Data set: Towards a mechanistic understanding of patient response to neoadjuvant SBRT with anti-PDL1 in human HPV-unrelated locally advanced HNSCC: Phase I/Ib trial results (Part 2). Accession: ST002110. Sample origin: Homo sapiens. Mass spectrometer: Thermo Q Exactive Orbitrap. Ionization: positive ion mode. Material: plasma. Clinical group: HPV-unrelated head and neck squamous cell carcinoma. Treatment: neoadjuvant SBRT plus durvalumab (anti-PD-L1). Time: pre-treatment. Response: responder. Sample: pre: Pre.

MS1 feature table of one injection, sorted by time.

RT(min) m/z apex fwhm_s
3.05 167.998 1.9e3 3
3.05 226.159 1.7e3 7
3.05 272.258 1.4e3 5
3.06 102.068 3.2e3 29
3.06 85.067 1.6e3 4
3.06 221.870 1.6e3 8
3.07 156.042 1.8e3 3
3.07 161.082 1.1e4 8
3.07 820.524 7.6e3 5
3.07 570.355 5.1e3 6
3.07 805.052 4.5e3 17
3.07 154.097 2.8e3 7
3.07 842.524 2.7e3 14
3.07 815.692 2.2e3 5
3.07 145.023 2.1e3 4
3.07 205.017 1.8e3 5
3.07 817.557 1.6e3 4
3.08 804.551 8.7e4 14
3.08 140.082 5.9e4 2
3.08 784.575 4.2e4 34
3.08 809.586 4.0e4 18
3.08 179.093 1.5e4 2
3.08 71.060 1.3e4 2
3.08 339.345 9.8e3 29
3.08 831.570 6.5e3 7
3.08 408.368 5.7e3 4
3.08 864.508 5.2e3 15
3.08 457.349 3.2e3 3
3.08 187.126 3.0e3 7
3.08 119.090 2.8e3 22
3.08 846.536 2.7e3 5
3.08 228.232 2.6e3 6
3.08 508.375 2.5e3 8
3.08 807.634 2.5e3 17
3.08 825.558 2.3e3 9
3.08 797.624 2.2e3 4
3.08 592.337 2.0e3 6
3.08 872.538 1.9e3 8
3.08 98.984 1.8e3 6
3.08 165.925 1.8e3 6
3.08 788.669 1.2e3 6
3.09 104.107 1.6e4 3
3.09 200.070 3.8e3 18
3.09 820.581 3.2e3 6
3.09 808.075 2.5e3 5
3.09 779.539 2.4e3 4
3.09 424.363 1.4e3 3
3.10 90.072 3.9e3 12
3.10 256.263 2.9e3 7
3.10 192.138 1.8e3 16
3.11 101.071 3.6e5 51
3.11 84.057 1.1e4 7
3.11 88.068 7.1e3 24
3.11 550.628 2.7e3 9
3.11 185.988 2.3e3 9
3.11 482.404 1.7e3 5
3.11 227.154 1.6e3 10
3.11 90.055 1.4e3 3
3.11 212.164 1.2e3 6
3.12 81.045 9.3e4 2
3.12 99.055 2.9e4 2
3.12 71.060 1.1e4 2
3.12 793.558 7.4e3 14
3.12 359.240 4.9e3 14
3.12 468.419 4.9e3 3
3.12 199.180 3.4e3 31
3.12 821.528 3.4e3 15
3.12 438.378 3.2e3 5
3.12 167.093 3.1e3 3
3.12 142.123 2.8e3 25
3.12 118.050 2.7e3 4
3.12 299.110 2.7e3 10
3.12 159.077 2.6e3 3
3.12 285.334 2.6e3 6
3.12 333.334 2.5e3 9
3.12 766.535 2.5e3 4
3.12 252.174 2.2e3 9
3.12 172.103 1.7e3 6
3.12 212.201 1.6e3 10
3.12 140.082 7.5e4 2
3.12 163.098 2.8e4 3
3.12 179.093 2.3e4 2
3.12 98.071 1.3e4 2
3.12 152.082 8.4e3 2
3.12 120.056 8.2e3 3
3.12 496.339 4.5e3 10
3.12 326.378 3.1e3 15
3.12 786.658 3.1e3 4
3.12 125.107 2.0e3 8
3.12 818.566 1.9e3 4
3.12 230.140 1.9e3 19
3.12 131.081 1.8e3 5
3.12 252.196 1.8e3 4
3.12 79.021 1.7e3 8
3.13 102.091 4.1e4 19
3.13 132.003 1.6e4 24
3.13 104.107 1.4e4 2
3.13 79.990 8.9e3 3
3.13 122.924 7.2e3 3
3.13 123.941 4.6e3 3
3.13 112.520 3.0e3 15
3.13 130.086 1.9e3 4
3.13 526.377 1.8e3 3
3.13 139.050 1.8e3 5
3.14 78.031 1.6e3 3
3.14 135.003 1.5e3 6
3.14 274.274 1.4e3 5
3.15 65.019 2.6e3 16
3.15 184.112 1.8e3 15
3.16 130.095 3.4e3 24
3.16 132.102 2.1e3 8
3.17 172.152 3.4e3 9
3.17 112.021 3.3e3 18
3.17 187.071 1.7e3 6
3.18 148.935 5.0e3 9
3.18 225.138 2.1e3 10
3.18 137.025 2.0e3 4
3.18 158.964 8.9e3 18
3.18 122.924 7.4e3 2
3.18 106.950 4.0e3 3
3.18 111.522 3.3e3 2
3.18 112.896 3.3e3 4
3.18 290.074 2.6e3 12
3.18 104.024 2.5e3 6
3.18 224.011 2.5e3 18
3.18 144.934 1.7e3 2
3.18 214.253 1.7e3 3
3.19 121.974 4.2e4 24
3.19 138.906 1.2e4 15
3.19 794.060 8.0e3 4
3.19 863.512 6.2e3 3
3.19 809.084 5.2e3 5
3.19 172.956 4.8e3 19
3.19 163.001 4.5e3 23
3.19 835.664 3.8e3 10
3.19 798.540 3.6e3 4
3.19 106.001 3.1e3 15
3.19 820.075 3.0e3 6
3.19 195.122 2.7e3 4
3.19 833.649 2.5e3 13
3.19 178.159 2.0e3 2
3.19 123.100 1.9e3 7
3.19 794.602 1.6e3 7
3.19 574.264 1.6e3 3
3.19 745.557 1.6e3 4
3.20 310.310 4.8e3 3
3.20 570.354 1.8e3 7
3.21 155.154 3.5e3 24
3.21 604.311 2.8e3 12
3.21 238.003 2.7e3 5
3.21 107.997 1.3e3 4
3.22 120.102 2.2e3 17
3.23 98.961 1.3e3 2
3.23 116.071 1.2e3 2
3.24 778.536 3.7e3 7
3.24 138.995 2.8e3 10
3.24 240.232 2.6e3 17
3.24 113.107 2.3e3 7
3.24 757.621 2.2e3 12
3.24 431.352 1.5e3 4
3.24 111.522 3.7e3 6
3.24 904.478 2.0e3 8
3.25 110.522 2.1e3 7
3.25 173.941 2.1e3 8
3.25 145.023 2.1e3 6
3.25 226.035 1.8e3 5
3.25 132.987 1.7e3 4
3.25 200.237 1.4e3 7
3.26 140.082 1.1e5 2
3.26 166.097 1.9e4 7
3.26 84.057 8.4e3 5
3.26 82.065 7.9e3 5
3.26 179.933 5.5e3 24
3.26 127.086 5.4e3 15
3.26 231.928 5.1e3 17
3.26 180.096 3.4e3 12
3.26 838.627 2.5e3 7
3.26 199.015 2.5e3 6
3.26 125.084 2.4e3 15
3.26 865.511 2.3e3 11
3.26 137.107 2.0e3 3
3.26 212.201 2.0e3 8
3.26 889.528 1.8e3 4
3.26 842.526 1.7e3 6
3.26 126.102 1.7e3 5
3.26 213.142 1.7e3 7
3.27 520.339 1.9e5 10
3.27 80.948 1.7e5 24
3.27 102.128 1.7e5 24
3.27 105.953 1.2e5 10
3.27 542.321 8.7e4 9
3.27 524.370 5.2e4 14
3.27 82.945 4.9e4 27
3.27 546.352 2.4e4 10
3.27 100.076 1.9e4 44
3.27 123.971 1.5e4 27
3.27 96.922 1.4e4 18
3.27 830.566 1.2e4 10
3.27 104.107 1.0e4 3
3.27 600.280 9.9e3 10
